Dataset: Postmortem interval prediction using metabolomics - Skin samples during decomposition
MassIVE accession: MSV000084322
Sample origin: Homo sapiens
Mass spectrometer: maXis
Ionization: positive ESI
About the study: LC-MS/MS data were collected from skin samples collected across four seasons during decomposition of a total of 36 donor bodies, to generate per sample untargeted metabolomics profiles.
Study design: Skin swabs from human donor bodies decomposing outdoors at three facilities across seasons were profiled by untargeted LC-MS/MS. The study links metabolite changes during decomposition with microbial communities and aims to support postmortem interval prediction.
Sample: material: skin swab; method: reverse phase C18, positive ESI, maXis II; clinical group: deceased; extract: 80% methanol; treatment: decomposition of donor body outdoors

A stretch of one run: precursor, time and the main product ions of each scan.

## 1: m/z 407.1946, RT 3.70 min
<peaks>
89.058  28
163.078  32
191.081  23
201.111  22
203.081  22
211.121  23
219.113  24
224.108  20
233.036  27
276.023  24
335.169  22
337.151  26
339.143  24
339.221  22
345.173  23
373.179  23
405.240  48
407.196  100
</peaks>

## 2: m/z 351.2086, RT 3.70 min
<peaks>
107.057  3
113.052  4
119.089  5
136.110  3
150.067  5
175.114  4
179.130  3
181.053  3
185.113  4
196.104  4
203.062  3
317.157  3
322.130  4
335.084  5
349.053  3
349.120  4
349.193  11
351.211  100
</peaks>

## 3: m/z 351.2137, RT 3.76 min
<peaks>
146.035  4
149.056  4
202.112  3
203.097  4
208.093  4
225.118  4
268.129  3
289.148  3
305.167  2
327.196  2
329.108  3
333.212  15
335.152  3
335.185  3
349.111  3
349.179  16
349.207  10
351.212  100
</peaks>

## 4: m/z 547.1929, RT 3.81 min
<peaks>
233.081  21
335.182  5
337.105  100
338.106  26
339.103  6
</peaks>

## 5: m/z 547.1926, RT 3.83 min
<peaks>
233.078  12
335.155  5
335.185  11
337.046  10
337.102  100
338.111  26
</peaks>

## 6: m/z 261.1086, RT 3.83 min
<peaks>
125.064  66
139.076  84
181.086  81
183.122  58
185.090  30
193.121  100
199.131  45
226.155  54
257.282  31
</peaks>

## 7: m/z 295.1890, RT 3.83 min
<peaks>
109.101  35
149.066  37
151.121  20
171.122  25
181.125  23
209.085  27
209.118  100
210.094  32
210.114  26
219.213  26
233.111  28
259.026  22
267.008  21
267.065  32
276.201  25
277.199  26
277.233  25
293.136  24
</peaks>

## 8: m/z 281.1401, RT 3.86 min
<peaks>
115.070  89
148.032  95
165.055  85
183.105  100
195.177  68
205.043  91
205.074  82
208.175  91
219.165  70
235.127  70
236.217  73
245.155  66
247.244  69
255.097  66
263.166  72
263.210  70
263.239  59
264.162  69
</peaks>

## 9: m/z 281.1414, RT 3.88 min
<peaks>
83.083  28
107.047  43
121.063  38
123.046  100
135.120  50
163.084  44
176.070  45
192.060  45
205.064  39
205.094  56
206.075  43
221.065  35
223.098  33
259.061  48
262.174  38
263.210  53
265.197  35
277.126  39
</peaks>

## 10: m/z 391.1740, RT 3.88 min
<peaks>
105.035  26
149.024  27
166.986  24
167.027  25
168.100  27
169.061  25
175.092  30
203.127  34
209.060  27
217.137  100
231.105  38
245.136  36
285.150  25
340.189  25
355.188  30
373.155  76
373.219  80
389.207  26
</peaks>

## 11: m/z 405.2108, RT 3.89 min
<peaks>
97.050  12
125.097  12
163.058  16
163.074  14
174.983  14
181.066  12
199.087  20
211.105  16
217.104  35
221.136  15
227.096  15
227.126  41
228.104  15
233.076  13
245.139  32
387.195  100
388.211  29
403.282  16
</peaks>

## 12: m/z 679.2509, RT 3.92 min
<peaks>
337.102  40
338.106  11
365.137  100
366.140  14
</peaks>

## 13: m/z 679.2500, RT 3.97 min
<peaks>
337.103  54
338.107  14
365.038  5
365.134  100
366.138  31
367.139  5
</peaks>

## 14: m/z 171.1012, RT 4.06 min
<peaks>
85.030  11
93.076  10
99.044  18
101.006  14
102.005  7
107.089  12
109.090  12
115.041  13
125.984  14
126.093  7
171.104  100
</peaks>

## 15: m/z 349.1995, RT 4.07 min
<peaks>
81.070  6
85.022  5
95.082  7
97.103  5
105.032  6
163.079  4
165.131  5
167.110  5
171.142  4
209.110  6
213.015  6
252.173  5
254.077  5
267.217  5
299.053  4
333.129  4
347.180  11
349.199  100
</peaks>

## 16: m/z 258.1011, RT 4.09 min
<peaks>
106.030  27
107.042  21
160.990  100
163.054  31
163.076  28
164.060  26
179.002  52
189.036  43
191.059  25
195.170  32
196.991  26
197.014  41
201.189  24
207.058  21
215.014  45
239.116  27
255.046  22
256.163  22
</peaks>

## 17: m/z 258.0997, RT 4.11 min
<peaks>
97.032  19
105.035  54
117.088  42
118.095  23
160.989  67
163.059  34
163.075  56
164.077  28
179.000  37
191.049  18
191.059  18
192.058  17
196.972  15
197.008  100
209.062  19
215.023  73
239.170  16
258.098  83
</peaks>

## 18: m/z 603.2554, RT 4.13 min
<peaks>
261.109  30
262.112  6
365.133  100
366.139  22
</peaks>

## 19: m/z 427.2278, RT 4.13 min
<peaks>
97.068  7
105.049  7
110.103  9
155.112  8
185.993  9
211.097  21
217.139  8
235.170  11
239.115  7
247.099  8
264.995  8
350.240  8
367.166  9
387.181  7
389.192  8
405.174  9
409.235  9
427.224  100
</peaks>

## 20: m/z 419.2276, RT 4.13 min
<peaks>
192.137  19
197.102  18
201.087  18
209.059  26
227.133  41
234.095  20
234.156  18
245.127  33
317.201  25
371.185  19
373.174  24
387.232  19
398.031  20
401.222  58
402.229  17
417.111  22
417.190  20
419.233  100
</peaks>

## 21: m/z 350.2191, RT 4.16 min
<peaks>
97.097  90
99.078  65
111.082  61
135.110  58
161.130  99
163.071  68
169.090  59
213.149  100
225.127  64
245.040  55
252.127  53
259.124  50
267.122  54
292.165  56
295.226  77
307.141  68
333.189  63
348.122  62
</peaks>

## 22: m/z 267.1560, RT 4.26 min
<peaks>
115.072  97
141.092  98
168.116  66
184.021  52
207.162  100
223.130  76
223.185  60
227.062  84
233.180  60
240.157  78
249.156  61
251.138  51
251.199  52
</peaks>

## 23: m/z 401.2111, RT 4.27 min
<peaks>
107.087  26
135.109  27
163.057  25
163.077  54
164.120  27
213.100  32
217.150  27
228.109  36
233.040  26
245.029  27
280.172  26
295.235  27
342.130  28
342.186  33
381.226  25
399.068  44
399.322  39
401.212  100
</peaks>

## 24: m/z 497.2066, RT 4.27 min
<peaks>
87.044  6
95.050  6
125.082  7
259.093  81
260.096  29
261.111  100
274.199  8
335.163  6
337.082  11
337.103  10
338.113  7
371.204  8
377.119  8
377.164  8
437.188  7
441.243  6
477.215  6
497.205  28
</peaks>

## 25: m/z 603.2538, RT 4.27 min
<peaks>
156.980  4
211.111  4
259.094  18
260.101  4
261.108  24
262.113  5
269.049  4
291.125  4
338.120  4
365.039  7
365.135  100
366.144  18
387.142  5
471.209  5
</peaks>

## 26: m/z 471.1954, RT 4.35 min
<peaks>
171.082  8
209.120  8
227.127  9
233.079  44
234.086  13
239.122  8
245.071  19
261.106  100
262.114  8
263.062  12
263.102  17
283.084  9
301.092  12
311.173  10
317.187  10
381.205  11
410.183  9
471.191  51
</peaks>

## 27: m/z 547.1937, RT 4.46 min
<peaks>
233.077  20
337.102  100
338.103  17
</peaks>

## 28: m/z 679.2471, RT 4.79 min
<peaks>
337.104  48
338.105  7
365.135  100
366.141  18
</peaks>

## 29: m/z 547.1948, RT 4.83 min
<peaks>
107.045  4
233.076  12
261.111  4
307.192  5
337.105  100
338.116  13
545.352  6
</peaks>

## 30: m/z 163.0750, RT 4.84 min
<peaks>
105.035  88
163.075  100
</peaks>

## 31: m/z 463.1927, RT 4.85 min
<peaks>
141.096  17
161.091  26
171.107  17
183.025  26
215.132  17
231.065  21
243.086  30
245.121  19
261.101  16
284.144  23
321.087  16
339.220  16
341.147  18
435.278  16
436.118  23
461.126  17
461.250  32
463.191  100
</peaks>

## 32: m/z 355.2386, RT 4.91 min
<peaks>
89.057  87
163.073  93
163.158  87
164.123  73
169.119  66
189.111  68
195.070  65
195.186  62
207.141  63
218.153  90
245.189  82
281.212  77
303.132  79
313.242  90
319.739  62
353.113  70
353.208  100
353.240  93
</peaks>

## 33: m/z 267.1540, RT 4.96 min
<peaks>
139.038  13
153.065  12
166.028  9
205.197  7
251.155  12
251.191  6
257.062  7
267.158  100
</peaks>

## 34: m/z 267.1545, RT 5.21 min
<peaks>
83.034  100
100.081  74
109.064  45
133.087  62
145.100  62
157.121  87
185.117  75
196.067  66
215.026  40
215.185  74
249.108  82
249.161  77
</peaks>

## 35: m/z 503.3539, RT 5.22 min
<peaks>
165.061  14
183.145  15
185.123  13
188.104  14
209.064  16
236.972  20
261.096  16
265.138  13
268.956  12
275.156  18
293.207  18
302.178  12
311.133  12
337.107  16
482.373  13
483.291  12
501.370  24
503.354  100
</peaks>

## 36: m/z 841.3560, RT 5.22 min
<peaks>
166.046  17
181.085  16
215.118  18
221.110  20
221.147  17
365.213  19
383.142  17
403.239  20
456.174  16
497.226  17
527.271  18
541.272  19
721.265  16
722.080  16
723.656  21
781.327  42
782.340  34
841.345  100
</peaks>

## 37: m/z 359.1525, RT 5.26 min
<peaks>
105.033  35
121.026  13
132.946  9
136.075  7
155.104  9
163.074  100
164.056  6
165.068  8
167.137  6
179.020  9
179.068  56
180.078  11
193.981  6
239.168  6
287.204  9
299.178  8
325.255  7
357.208  9
</peaks>

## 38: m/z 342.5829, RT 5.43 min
<peaks>
105.033  59
106.038  18
148.932  4
149.059  31
149.869  5
163.076  100
164.086  9
175.136  5
200.979  5
210.989  6
212.983  11
230.997  5
238.994  9
283.023  51
284.040  8
285.023  6
307.226  7
325.183  7
</peaks>

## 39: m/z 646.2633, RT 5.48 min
<peaks>
149.064  30
213.106  6
311.218  7
315.100  11
316.128  12
317.270  6
329.176  8
331.173  14
333.204  13
335.163  10
337.103  100
338.110  11
361.237  7
502.172  7
516.248  7
534.262  7
560.329  6
611.283  7
</peaks>

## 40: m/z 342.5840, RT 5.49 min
<peaks>
95.085  5
105.035  10
149.048  6
163.075  100
164.077  26
168.120  4
173.137  4
217.137  5
219.201  6
</peaks>

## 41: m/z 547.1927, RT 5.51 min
<peaks>
233.079  17
337.105  100
338.087  17
338.110  29
447.284  4
545.356  8
</peaks>

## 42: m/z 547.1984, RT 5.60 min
<peaks>
233.078  14
337.103  100
338.104  12
365.132  5
</peaks>

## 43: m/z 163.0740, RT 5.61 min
<peaks>
91.027  4
105.032  24
163.072  100
</peaks>

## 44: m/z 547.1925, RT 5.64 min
<peaks>
233.079  17
337.026  6
337.101  100
337.240  5
338.111  19
545.147  6
545.353  6
</peaks>

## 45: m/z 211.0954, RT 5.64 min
<peaks>
105.032  100
149.032  33
149.063  80
149.992  7
150.053  33
167.012  5
188.147  5
</peaks>

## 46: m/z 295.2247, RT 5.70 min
<peaks>
97.065  17
101.042  16
101.062  18
123.083  20
137.102  15
155.113  21
163.142  15
163.992  15
193.162  13
215.103  18
223.138  14
256.070  13
258.173  15
277.231  16
278.216  15
285.041  22
293.185  28
295.222  100
</peaks>

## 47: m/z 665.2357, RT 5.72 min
<peaks>
337.103  53
338.110  15
351.119  100
352.121  19
</peaks>

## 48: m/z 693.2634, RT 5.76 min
<peaks>
105.053  6
174.098  5
183.072  5
211.088  7
251.089  6
271.165  5
295.221  6
337.100  13
351.117  52
352.124  29
365.035  9
365.135  100
366.136  20
379.093  5
379.196  5
395.225  6
402.254  5
690.445  6
</peaks>

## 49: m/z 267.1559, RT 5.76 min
<peaks>
137.097  14
175.148  10
177.131  9
223.215  12
249.193  8
265.130  22
267.154  100
</peaks>

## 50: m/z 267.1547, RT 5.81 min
<peaks>
98.969  11
98.987  18
99.112  7
121.097  12
141.127  14
153.125  10
155.036  12
167.117  7
197.183  10
199.031  7
211.109  16
216.020  8
223.079  13
227.187  5
230.116  9
250.183  11
251.193  18
267.155  100
</peaks>

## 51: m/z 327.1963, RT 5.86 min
<peaks>
91.058  23
92.053  16
98.986  15
127.109  20
156.991  16
181.153  16
194.150  16
195.025  15
195.048  17
199.016  17
205.128  19
220.200  17
222.086  16
253.110  21
285.169  14
291.223  16
325.192  34
327.193  100
</peaks>

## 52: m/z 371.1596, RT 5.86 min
<peaks>
161.138  78
213.055  48
244.011  67
294.202  48
298.142  62
317.240  40
327.182  44
328.204  100
328.381  59
329.183  51
330.213  91
346.178  45
346.212  75
353.172  41
353.268  94
364.230  41
369.135  42
369.268  41
</peaks>

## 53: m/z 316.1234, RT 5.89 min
<peaks>
105.034  8
149.059  100
150.064  13
279.233  12
297.245  5
</peaks>

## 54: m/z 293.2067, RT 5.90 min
<peaks>
171.109  6
177.124  6
179.141  4
193.158  6
199.020  4
204.131  3
209.095  4
231.210  6
237.150  4
238.102  4
249.140  4
249.210  7
266.274  5
274.229  5
275.113  4
277.220  8
291.172  5
293.204  100
</peaks>

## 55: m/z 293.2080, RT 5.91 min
<peaks>
121.100  47
169.117  100
182.032  71
209.102  59
215.026  40
238.112  86
239.072  55
249.219  45
259.205  74
277.207  46
291.140  40
291.191  51
</peaks>

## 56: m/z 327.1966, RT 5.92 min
<peaks>
104.065  17
117.071  18
123.027  23
171.004  15
173.042  17
177.035  13
185.028  71
198.875  15
199.034  37
199.050  22
203.175  12
211.140  21
213.050  18
263.247  14
270.060  12
299.135  15
307.251  14
327.201  100
</peaks>

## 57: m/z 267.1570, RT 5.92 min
<peaks>
105.032  97
149.028  63
197.001  74
210.050  69
210.111  74
231.173  63
249.183  100
250.146  57
251.152  71
251.204  51
251.290  25
265.122  38
</peaks>

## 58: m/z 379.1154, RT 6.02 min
<peaks>
96.942  5
105.031  9
163.074  90
164.080  10
171.045  10
223.093  6
227.148  9
295.858  5
337.071  4
344.195  9
351.250  8
362.308  7
374.233  9
377.174  9
377.205  6
377.241  7
379.110  100
</peaks>

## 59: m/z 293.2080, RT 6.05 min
<peaks>
95.091  21
121.099  11
149.120  19
161.131  17
179.130  20
179.148  40
183.130  14
257.195  15
263.069  14
277.173  20
277.215  100
290.143  21
291.196  8
291.678  4
</peaks>

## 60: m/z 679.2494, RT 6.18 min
<peaks>
337.103  30
338.107  5
365.133  100
366.136  19
</peaks>
